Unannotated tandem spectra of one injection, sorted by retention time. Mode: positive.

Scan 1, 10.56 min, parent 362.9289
Ion m/z,Int.
361.2575,31
361.2158,41
361.1441,28
345.2143,25
304.1560,28
283.8804,25
226.9486,43
193.0889,30
158.9626,100
135.1210,29
123.0372,33
109.1000,23
90.9821,22
46.0025,27

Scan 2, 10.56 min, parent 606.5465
Ion m/z,Int.
604.6698,43
604.4039,41
604.0910,39
563.5232,38
561.4958,40
496.3104,34
411.3300,52
410.3217,88
409.3088,64
324.2860,58
297.2791,43
296.2618,81
283.2598,100
252.1563,35

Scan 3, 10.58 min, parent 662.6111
Ion m/z,Int.
662.6039,100
660.5927,20
659.5104,20
532.2131,20
457.3816,17
435.3513,18
434.8980,18
377.2713,23
364.9341,22
325.2496,17
312.3063,24
226.9619,20
199.1414,17
125.0220,23

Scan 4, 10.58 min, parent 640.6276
Ion m/z,Int.
638.6093,100
623.6200,27
622.6071,46
369.2097,18
341.3747,17
329.1712,19
318.2996,21
300.2834,49
283.2691,18
268.2900,18
264.2643,26
245.2186,19
226.9521,22
208.1010,17

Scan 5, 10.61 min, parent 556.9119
Ion m/z,Int.
556.9068,100
521.0858,37
518.4149,34
502.8286,41
459.3921,37
449.4455,34
352.9124,52
311.2974,59
284.2900,35
284.2564,38
273.0843,40
252.2769,42
226.9550,67
97.0662,35

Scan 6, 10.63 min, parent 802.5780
Ion m/z,Int.
802.5706,96
800.7264,41
800.5576,72
799.6459,50
744.4944,47
743.4979,100
742.5253,62
733.5025,52
732.4920,98
430.9246,53
357.1980,43
184.0701,88
146.9830,84
122.0949,39

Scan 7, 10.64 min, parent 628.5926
Ion m/z,Int.
628.5835,100
626.6440,37
626.6068,30
625.6405,31
625.5932,55
511.8419,32
443.3979,29
342.4083,29
311.3207,43
311.2910,89
283.2671,44
242.9349,29
226.9497,52
133.0943,29

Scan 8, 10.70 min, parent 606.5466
Ion m/z,Int.
562.5250,44
561.5037,25
410.3216,41
382.2863,62
361.2881,30
338.3460,25
326.3194,27
325.2944,35
324.2834,33
296.2526,40
283.2639,100
192.0843,27
144.0758,27
137.1075,31

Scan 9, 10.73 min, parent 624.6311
Ion m/z,Int.
624.6218,100
622.6078,61
621.5967,79
621.5352,70
544.6650,50
526.3060,59
502.8773,74
342.3420,81
340.3535,70
337.3298,61
336.3195,58
311.2935,84
216.9250,87
158.9642,72

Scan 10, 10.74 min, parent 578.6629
Ion m/z,Int.
578.6566,100
576.3420,13
575.5306,13
552.7333,13
542.2992,15
376.9965,13
325.1630,13
324.3716,13
309.1853,12
305.2495,13
298.3080,12
239.2316,13
207.2207,13
203.1098,15

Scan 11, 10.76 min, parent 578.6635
Ion m/z,Int.
578.6556,100
576.4478,15
494.4860,15
312.3268,17
311.2947,21
239.2377,15
226.9506,17
225.2538,16
215.1341,15
174.9355,14
165.1619,19
137.1282,16
135.0053,15
111.0471,23

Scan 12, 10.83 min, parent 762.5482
Ion m/z,Int.
760.5258,11
719.4933,9
717.4885,12
705.4674,11
703.4604,10
604.5508,9
599.5631,11
577.5539,12
441.3434,10
226.9412,11
185.0786,15
184.0726,100
178.0280,11
164.0037,13

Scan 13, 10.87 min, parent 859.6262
Ion m/z,Int.
859.6240,100
857.6949,40
792.5963,48
790.5712,69
788.5503,53
613.3956,46
500.3623,64
447.9070,56
278.1790,40
263.1169,75
238.1687,40
226.9529,59
145.0994,44
107.0884,42

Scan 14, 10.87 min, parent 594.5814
Ion m/z,Int.
594.5805,100
592.6774,72
592.5877,31
407.2674,28
339.3585,35
338.3429,57
323.0830,41
315.8063,29
284.1555,27
283.2635,50
226.9543,49
223.0981,28
158.9616,27
135.0749,28

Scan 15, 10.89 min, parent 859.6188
Ion m/z,Int.
859.6161,100
857.5958,25
856.6913,32
796.5107,23
791.5850,23
790.5640,77
789.5510,28
788.5585,47
731.4881,28
583.3067,22
500.3652,30
450.2554,23
184.0684,23
158.9618,28

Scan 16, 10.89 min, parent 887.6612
Ion m/z,Int.
887.6628,18
885.6755,11
885.6531,12
884.6284,14
627.5356,13
620.5246,12
619.5301,11
294.9405,25
293.2430,13
227.9590,11
226.9516,100
158.9627,22
155.1012,11
129.9218,11

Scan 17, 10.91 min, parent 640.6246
Ion m/z,Int.
640.6243,100
638.4456,22
576.5878,23
556.8394,26
437.1969,22
374.3880,24
356.3611,27
311.2930,47
238.1509,23
226.9538,37
164.8075,22
153.0571,21
148.0132,22
129.0958,25

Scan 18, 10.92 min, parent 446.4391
Ion m/z,Int.
446.4403,39
444.3541,47
400.3023,46
400.2426,44
361.2625,43
309.1271,42
268.3037,42
237.1513,55
193.0895,45
188.9825,38
178.9818,57
171.0706,48
158.9645,100
107.9631,41

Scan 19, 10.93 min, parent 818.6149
Ion m/z,Int.
818.6059,100
816.6402,39
816.5731,50
815.6420,34
668.5433,36
580.7691,33
523.6225,34
451.3916,37
353.2735,43
296.1727,39
251.1410,34
226.9526,56
184.0732,98
158.9618,32

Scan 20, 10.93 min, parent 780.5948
Ion m/z,Int.
778.6530,15
778.6381,13
778.5736,18
619.5302,14
406.3045,13
386.2823,13
330.2697,12
323.0443,15
226.9466,19
185.0735,21
184.0713,100
184.0199,13
165.1165,14
157.1016,13

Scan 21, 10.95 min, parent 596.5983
Ion m/z,Int.
596.5977,100
594.5819,25
574.3975,27
421.3279,19
412.2729,19
339.3407,23
338.3403,75
313.3263,27
312.3246,64
311.2942,83
305.1810,22
283.2625,31
226.9491,34
156.1707,24

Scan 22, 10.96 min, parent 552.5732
Ion m/z,Int.
552.5679,57
550.6239,78
332.8883,24
311.2891,40
293.2228,25
287.3253,27
286.3057,30
269.3056,25
268.3006,100
267.1353,23
199.1475,25
198.1467,23
158.9644,24
121.0994,31

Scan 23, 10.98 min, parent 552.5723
Ion m/z,Int.
552.5775,62
550.6281,72
550.3202,24
513.4096,20
486.2560,21
311.2904,100
286.3084,34
283.2649,34
283.1946,20
268.2962,90
268.2612,21
212.8828,26
173.1239,20
163.0655,23

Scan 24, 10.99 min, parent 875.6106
Ion m/z,Int.
875.6082,44
873.7118,52
817.5463,68
805.5498,68
804.5609,56
770.8441,44
566.8834,53
498.8940,47
357.2596,44
344.2403,44
246.0420,55
226.9493,100
220.1730,44
184.0712,81

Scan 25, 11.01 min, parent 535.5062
Ion m/z,Int.
535.5102,100
533.4662,37
532.8463,56
471.4442,47
461.3672,37
403.2553,37
384.1440,38
366.9048,43
306.1818,41
280.1704,43
279.1718,66
230.9310,41
196.1049,52
158.9641,50

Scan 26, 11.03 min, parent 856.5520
Ion m/z,Int.
792.5630,28
790.6625,27
790.5665,34
789.5690,19
788.5607,100
377.3096,22
363.9201,19
362.9260,34
338.9680,19
292.1535,24
242.9253,19
226.9496,30
189.1761,23
158.9590,23

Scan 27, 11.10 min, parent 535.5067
Ion m/z,Int.
535.5037,100
532.8508,43
532.3688,26
528.3654,25
366.9086,28
331.2565,22
331.1986,25
329.2383,25
281.1792,25
230.9252,23
226.9468,24
158.9615,34
139.0683,22
123.0417,23

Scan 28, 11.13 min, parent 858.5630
Ion m/z,Int.
791.5797,29
790.5738,100
789.5511,36
788.5533,61
734.8407,23
731.5070,75
730.4890,25
728.4816,27
457.3988,26
447.9056,46
430.9080,31
242.9255,23
233.1371,27
183.1196,24

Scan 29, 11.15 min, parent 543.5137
Ion m/z,Int.
543.5104,100
541.5508,17
540.5406,23
483.4527,19
326.1257,20
311.2959,33
298.9103,47
285.2951,27
226.9592,19
200.0971,19
178.1663,20
158.9638,24
148.9388,19
135.0057,19

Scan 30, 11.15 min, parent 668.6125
Ion m/z,Int.
668.6046,41
666.6415,100
603.5283,24
570.9271,29
437.3627,23
430.9188,37
397.2315,23
385.2134,23
362.9249,24
311.2845,26
283.2881,22
226.9520,61
225.1131,26
139.0920,27

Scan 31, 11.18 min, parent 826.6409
Ion m/z,Int.
826.6313,100
824.7291,21
823.7660,26
791.5577,22
426.3511,23
420.8800,30
378.9031,29
352.8280,24
311.1472,26
226.9485,41
191.1839,22
184.0732,48
165.1417,25
165.0982,22

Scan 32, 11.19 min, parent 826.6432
Ion m/z,Int.
826.6325,100
823.5867,16
769.5031,18
766.5486,23
688.0075,16
541.5956,16
465.2156,17
431.3760,15
407.3273,15
362.9168,21
226.9528,32
205.1189,19
184.0694,16
164.1425,20

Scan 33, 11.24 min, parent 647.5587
Ion m/z,Int.
647.5592,100
644.6054,44
644.4388,67
643.9542,62
615.4470,57
572.5580,54
489.3787,45
473.2385,43
430.9058,43
338.3424,56
307.2584,52
243.9527,41
242.9224,99
226.9507,85

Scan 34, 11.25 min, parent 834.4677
Ion m/z,Int.
766.4742,58
765.5423,16
764.4310,15
498.9014,20
430.9141,100
362.9258,53
294.9317,36
226.9533,35
184.0756,24
175.1240,24
173.0756,28
170.1246,17
86.1165,15
72.0445,16

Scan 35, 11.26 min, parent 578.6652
Ion m/z,Int.
576.4525,86
576.3857,69
487.3301,47
483.6882,49
339.2794,57
337.1250,49
336.2929,48
298.2707,100
270.2412,58
230.9193,61
226.9502,42
174.9385,51
158.9673,75
65.0885,58

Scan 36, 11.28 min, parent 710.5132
Ion m/z,Int.
668.4713,62
667.4583,73
663.4488,66
647.5554,39
607.3954,91
571.5045,32
569.4863,59
552.3270,32
551.3201,33
547.5082,36
337.2718,57
226.9480,45
182.0231,33
164.0074,100

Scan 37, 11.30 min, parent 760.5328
Ion m/z,Int.
757.5886,40
718.4684,64
717.4521,38
691.4818,50
681.4922,37
621.5297,51
423.9769,37
420.8773,35
373.1913,45
354.9011,35
326.0645,35
184.0758,100
164.0268,37
100.1172,39

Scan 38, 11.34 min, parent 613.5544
Ion m/z,Int.
613.5510,100
611.5778,52
611.5298,40
553.4999,31
503.3977,33
345.1989,52
341.0064,37
339.0039,35
327.2534,32
290.1405,33
283.2618,56
270.9772,31
268.9609,38
221.0761,33

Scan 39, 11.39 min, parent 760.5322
Ion m/z,Int.
757.6002,52
731.5109,90
705.4813,56
700.5546,51
620.5325,56
599.5538,49
573.5292,48
334.9266,50
239.1643,56
226.9457,44
210.0019,45
206.0203,46
184.0729,100
111.1186,61

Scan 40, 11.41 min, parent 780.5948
Ion m/z,Int.
778.6555,12
778.6080,15
652.6082,13
439.1520,12
412.2153,11
405.2869,15
386.2665,12
362.9179,16
314.2740,12
269.1800,12
226.9520,16
196.0714,12
184.0732,100
178.0944,11

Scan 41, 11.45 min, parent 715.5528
Ion m/z,Int.
713.5963,33
655.4656,27
648.5574,26
647.5624,69
577.5038,25
509.4803,26
378.2779,52
339.2880,56
337.2732,58
311.9338,36
242.9285,38
226.9478,50
215.1228,25
184.0709,100

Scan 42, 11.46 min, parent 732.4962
Ion m/z,Int.
732.4890,100
619.5351,25
489.4225,21
430.9195,39
422.2298,24
396.9220,20
352.9030,22
278.2156,21
226.9483,65
216.9294,28
190.1020,24
184.0734,54
155.0068,22
146.9756,24

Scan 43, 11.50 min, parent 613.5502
Ion m/z,Int.
595.4647,53
583.3784,56
542.5129,67
407.2553,73
406.4208,62
365.3140,52
312.3263,65
284.2962,87
283.2617,100
270.9734,54
243.9357,61
239.1181,65
238.2423,56
235.1426,65

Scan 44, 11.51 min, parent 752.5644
Ion m/z,Int.
686.4208,21
620.5240,71
619.5216,100
611.5349,23
471.3492,21
424.8453,21
359.2544,48
287.9938,21
226.9524,36
219.1703,22
197.2290,20
184.0756,31
158.9606,34
83.9778,20

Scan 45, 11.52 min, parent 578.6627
Ion m/z,Int.
578.6604,100
576.5818,9
576.4838,11
575.5269,9
575.4171,16
563.5087,9
518.4417,10
443.2093,10
205.0110,9
191.1730,9
175.9510,11
158.9617,9
137.1098,11
120.0465,9

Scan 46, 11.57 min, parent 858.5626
Ion m/z,Int.
792.5912,25
791.5717,18
790.5696,62
789.5566,30
788.7189,17
788.5587,100
786.7874,18
732.4946,21
730.4825,18
729.4781,32
430.9131,30
227.9581,18
226.9498,23
158.9618,21

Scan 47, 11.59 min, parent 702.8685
Ion m/z,Int.
699.6074,9
699.5488,8
695.0327,7
504.4082,8
430.9120,26
402.9401,9
379.2868,7
367.2785,10
362.9266,49
294.9421,9
227.9563,10
226.9496,100
184.0740,12
94.9439,9

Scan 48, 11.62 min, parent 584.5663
Ion m/z,Int.
584.5597,33
581.4059,18
581.3531,18
415.3309,16
395.2279,22
324.8158,24
312.2928,34
311.2918,100
283.2635,73
226.9474,49
158.9730,19
139.0379,19
135.0518,16
123.1101,16

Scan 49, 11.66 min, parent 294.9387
Ion m/z,Int.
293.1816,51
239.1553,56
158.9618,45
124.0477,31
90.9766,100

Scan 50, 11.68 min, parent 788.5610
Ion m/z,Int.
788.5556,100
772.7961,11
733.5035,13
732.5047,35
731.4924,51
730.4852,32
729.4797,96
605.4894,19
583.5212,22
447.8997,12
408.3240,12
226.9485,21
158.9628,13
146.9827,12

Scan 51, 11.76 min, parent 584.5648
Ion m/z,Int.
313.2106,15
311.2929,100
293.2021,18
285.2734,15
284.3402,15
284.2692,25
283.2945,19
283.2679,42
282.2790,19
256.2588,16
243.9419,20
242.9319,18
226.9512,40
158.9614,15

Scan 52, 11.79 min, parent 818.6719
Ion m/z,Int.
791.5697,45
760.5865,43
757.5294,35
656.6073,51
638.6074,64
603.5542,35
564.4109,38
498.9119,36
362.9352,35
351.8838,35
282.2812,46
226.9473,72
195.1092,35
184.0707,100

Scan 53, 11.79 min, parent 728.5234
Ion m/z,Int.
728.5240,34
725.4727,43
688.4417,40
686.4332,63
685.4315,100
669.4565,41
545.4528,36
453.1761,33
395.3110,38
365.1851,35
362.9292,53
353.2619,33
293.3041,33
226.9458,52

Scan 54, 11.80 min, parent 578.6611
Ion m/z,Int.
578.6548,100
576.8782,19
576.4102,31
576.3719,28
575.4764,20
575.3505,22
570.5754,21
242.9132,26
241.0352,21
158.9643,20
137.0610,28
135.0565,28
107.9733,25
53.0468,18

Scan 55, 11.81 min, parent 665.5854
Ion m/z,Int.
663.6070,17
662.6142,19
430.9167,24
421.2988,16
362.9234,16
352.8957,16
345.1595,21
311.2921,27
294.9391,31
291.2232,18
283.2608,68
226.9486,100
200.9561,18
158.9616,23

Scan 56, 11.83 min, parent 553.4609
Ion m/z,Int.
553.4559,100
551.6306,30
551.3496,45
550.6313,98
537.5358,25
429.1697,35
419.1951,27
311.3034,30
286.3091,25
283.2785,27
280.2333,27
226.9465,53
193.0837,27
158.9651,30

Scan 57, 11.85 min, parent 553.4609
Ion m/z,Int.
553.4574,100
551.6331,34
550.6243,24
550.4694,17
504.3597,19
470.2928,29
469.1935,21
364.2435,17
311.2903,17
283.2949,20
261.0200,15
226.9493,35
158.9646,16
155.1037,15

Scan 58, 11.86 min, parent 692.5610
Ion m/z,Int.
689.5753,73
688.1762,44
564.4966,45
549.5411,44
468.4141,48
420.8799,58
364.2423,43
362.9256,100
354.9053,89
326.2715,50
311.2578,75
273.8936,43
226.9486,55
184.0684,61

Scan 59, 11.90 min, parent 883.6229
Ion m/z,Int.
883.6120,100
880.8258,38
815.5665,38
593.6768,37
550.3345,42
478.2022,42
474.9414,40
472.9279,37
437.8667,40
430.9110,41
362.9292,40
341.3277,52
283.0240,70
226.9479,70

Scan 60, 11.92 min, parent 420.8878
Ion m/z,Int.
419.3145,70
419.2812,100
418.2995,40
401.3290,42
331.3076,38
311.1476,40
298.3530,35
285.3472,40
285.1121,39
242.9225,45
218.9174,53
193.0809,35
158.9642,35
146.9892,44

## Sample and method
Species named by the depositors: Bryozoan and Tunicates
Instrument: maXis
Preparation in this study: Invertebrate extracts analysed by UPLC-MS/MS on a maXis instrument.
Study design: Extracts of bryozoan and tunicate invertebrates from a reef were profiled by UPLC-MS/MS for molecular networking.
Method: UPLC-MS/MS, maXis
Material: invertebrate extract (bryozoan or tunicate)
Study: Moorea Reef Invertebrate Interactions UPLC MS/MS
Repository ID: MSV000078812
